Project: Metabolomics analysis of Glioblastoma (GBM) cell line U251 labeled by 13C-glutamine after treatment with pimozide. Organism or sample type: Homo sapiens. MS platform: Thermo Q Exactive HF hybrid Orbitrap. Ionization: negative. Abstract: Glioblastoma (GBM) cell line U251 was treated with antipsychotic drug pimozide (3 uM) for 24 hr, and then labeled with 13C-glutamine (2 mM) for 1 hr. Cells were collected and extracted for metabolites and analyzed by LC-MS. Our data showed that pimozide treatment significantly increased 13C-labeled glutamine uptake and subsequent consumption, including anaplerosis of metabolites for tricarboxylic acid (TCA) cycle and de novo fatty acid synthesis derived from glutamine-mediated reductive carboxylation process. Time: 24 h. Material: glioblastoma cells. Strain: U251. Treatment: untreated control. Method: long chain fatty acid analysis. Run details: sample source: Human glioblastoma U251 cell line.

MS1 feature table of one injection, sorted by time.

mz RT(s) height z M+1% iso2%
323.221 839 2.2e5 1 18 -
463.307 839 1.7e5 1 30 -
449.291 839 2.3e5 1 30 -
368.317 840 2.1e5 1 25 -
291.233 840 1.8e5 1 23 -
597.511 840 1.6e5 1 42 -
265.217 841 9.4e4 - - -
393.260 841 1.2e5 1 30 -
391.268 841 4.1e5 - - -
398.292 841 3.8e5 1 20 -
313.275 841 7.1e4 - - -
405.304 841 6.4e4 - - -
298.247 842 2.6e5 - - -
365.233 842 6.6e4 - - -
440.311 842 1.1e5 - - -
429.286 842 7.7e4 - - -
392.266 842 1.4e5 - - -
299.223 842 3.4e5 1 19 -
439.307 842 3.8e5 - - -
353.307 842 3.5e5 - - -
354.310 843 8.0e4 - - -
722.463 843 3.8e5 - - -
411.348 844 1.2e5 1 29 -
736.479 844 2.1e5 1 39 -
723.466 844 1.7e5 - - -
435.349 844 2.0e5 1 33 -
560.335 844 1.3e5 - - -
534.356 844 1.1e5 - - -
574.351 844 8.4e4 - - -
409.236 844 2.6e5 - - -
283.243 844 1.5e5 1 25 -
494.353 845 1.5e5 - - -
655.475 845 1.1e5 1 43 -
497.288 845 8.2e4 - - -
477.225 845 7.7e4 - - -
410.239 845 7.5e4 - - -
395.221 845 3.9e5 1 26 -
341.270 845 2.2e5 1 26 -
744.591 845 6.6e4 - - -
743.586 846 1.2e5 - - -
577.400 846 6.4e4 - - -
558.321 846 9.0e4 - - -
648.388 846 6.3e4 - - -
662.403 846 7.8e4 1 39 -
418.969 847 1.2e5 - - -
424.959 847 8.7e4 - - -
505.375 847 6.8e4 - - -
670.572 847 6.5e4 1 41 -
451.320 847 3.5e5 1 27 36
426.262 847 2.6e5 - - -
415.342 847 7.8e4 - - -
622.410 847 6.1e4 - - -
420.965 847 2.5e5 - - -
457.317 847 1.9e5 1 21 -
478.338 847 9.8e4 - - -
669.569 847 1.2e5 - - -
676.385 848 7.6e4 - - -
335.221 848 7.3e4 - - -
323.259 848 1.3e5 1 23 -
422.962 848 2.0e5 - - -
651.353 848 7.6e4 - - -
325.275 848 7.3e4 - - -
672.426 848 6.7e4 - - -
585.365 848 1.1e5 1 38 -
508.304 849 2.1e5 1 33 -
609.512 849 6.7e4 1 39 -
427.259 849 7.3e4 - - -
702.473 849 6.6e4 1 23 -
471.333 849 1.3e5 - - -
571.349 849 9.6e4 1 40 -
386.328 850 4.1e5 1 26 -
362.283 850 7.6e4 - - -
369.313 850 8.1e4 - - -
397.296 850 6.5e4 - - -
383.281 850 6.9e4 - - -
301.218 851 7.5e4 - - -
423.295 851 6.2e4 - - -
422.292 851 2.5e5 - - -
443.302 851 2.0e5 1 28 -
629.457 851 1.6e5 - - -
687.412 851 9.3e4 - - -
683.528 851 2.3e5 1 48 -
607.473 851 2.0e5 1 41 -
374.961 851 6.4e4 - - -
453.224 851 1.4e5 - - -
388.211 851 9.3e4 - - -
417.261 851 7.1e4 - - -
719.578 851 1.4e5 1 46 -
630.460 851 7.5e4 - - -
313.239 851 6.2e4 - - -
373.275 852 1.3e5 - - -
349.239 852 1.0e5 - - -
306.242 852 9.2e4 - - -
403.159 852 2.4e5 1 36 -
361.189 852 6.6e4 - - -
443.152 852 6.5e4 - - -
231.087 852 8.3e4 - - -
287.013 852 7.2e4 - - -
273.017 852 1.6e5 - - -
486.286 852 1.3e5 - - -
438.208 852 7.1e4 - - -
236.998 852 6.3e4 - - -
245.103 853 7.4e4 - - -
205.010 853 7.0e4 - - -
407.312 853 6.7e4 - - -
405.305 853 2.1e5 - - -
294.454 853 6.5e4 - - -
578.863 853 6.1e4 - - -
347.221 853 2.1e5 1 24 -
325.239 853 1.6e5 - - -
455.211 853 1.5e5 1 46 -
361.237 853 1.4e5 - - -
475.307 853 8.9e4 - - -
312.405 853 7.1e4 - - -
445.317 853 6.9e4 - - -
207.007 853 6.3e4 - - -
485.283 853 4.3e5 - - -
561.321 853 3.1e5 1 31 9
419.320 853 2.2e5 1 19 -
379.158 853 1.0e5 - - -
211.001 853 7.5e4 - - -
319.039 853 7.2e4 - - -
421.329 853 7.0e4 - - -
264.992 853 8.8e4 - - -
453.359 853 7.1e4 - - -
481.208 853 6.4e4 - - -
281.005 853 6.3e4 - - -
191.014 853 6.2e4 - - -
211.098 853 6.1e4 - - -
487.020 854 6.3e4 - - -
323.208 855 1.7e5 1 25 -
451.307 855 3.9e5 1 32 -
281.239 855 3.2e5 1 15 21
465.323 855 2.6e5 1 30 -
353.306 855 2.0e5 - - -
403.216 856 1.0e5 - - -
389.200 856 1.6e5 1 24 -
327.254 856 6.1e4 - - -
360.222 856 7.9e4 - - -
354.303 857 7.3e4 - - -
429.323 857 7.1e4 1 31 -
456.334 858 6.2e4 - - -
473.349 858 4.4e5 1 28 -
457.316 858 1.9e5 - - -
651.353 858 1.3e5 - - -
389.291 859 2.0e5 - - -
313.239 859 7.5e4 - - -
518.362 861 6.3e4 - - -
419.212 862 9.3e4 - - -
560.373 862 6.3e4 1 35 -
304.236 863 4.0e5 1 20 -
393.265 863 3.5e5 - - -
407.280 863 1.7e5 1 27 -
394.268 863 9.6e4 - - -
371.222 863 6.2e4 - - -
448.307 864 1.9e5 1 31 -
493.071 864 9.2e4 1 44 32
422.328 865 8.3e4 - - -
648.426 865 1.0e5 - - -
662.442 865 6.4e4 - - -
685.544 865 1.8e5 1 54 -
369.301 866 4.3e5 1 25 -
441.279 866 1.8e5 1 27 36
285.253 866 8.8e4 - - -
649.434 866 6.8e4 - - -
262.994 866 6.5e4 - - -
663.456 866 6.4e4 - - -
650.369 866 1.3e5 - - -
364.210 866 9.1e4 - - -
472.270 866 7.7e4 1 44 -
636.530 866 7.4e4 - - -
383.015 866 6.5e4 - - -
322.239 866 6.1e4 - - -
723.374 866 6.1e4 - - -
283.246 866 2.7e5 1 17 -
441.213 866 2.6e5 1 29 -
471.267 866 2.5e5 - - -
635.527 866 1.5e5 - - -
581.456 867 3.1e5 1 44 -
429.224 867 1.5e5 - - -
283.264 867 1.3e5 - - -
434.979 867 9.1e4 - - -
273.098 867 8.0e4 - - -
547.472 867 7.8e4 - - -
387.029 867 7.7e4 - - -
391.263 867 1.5e5 1 26 -
271.002 867 6.2e4 - - -
748.480 867 4.2e5 1 48 15
762.494 867 2.4e5 1 43 20
537.319 867 1.9e5 1 34 13
436.977 867 8.3e4 - - -
180.990 867 7.0e4 - - -
271.119 867 6.9e4 - - -
247.207 867 6.7e4 - - -
511.401 867 6.1e4 - - -
440.216 867 6.1e4 - - -
415.216 867 3.4e5 1 28 -
751.408 867 1.3e5 - - -
595.531 867 1.2e5 1 42 -
269.238 867 9.3e4 - - -
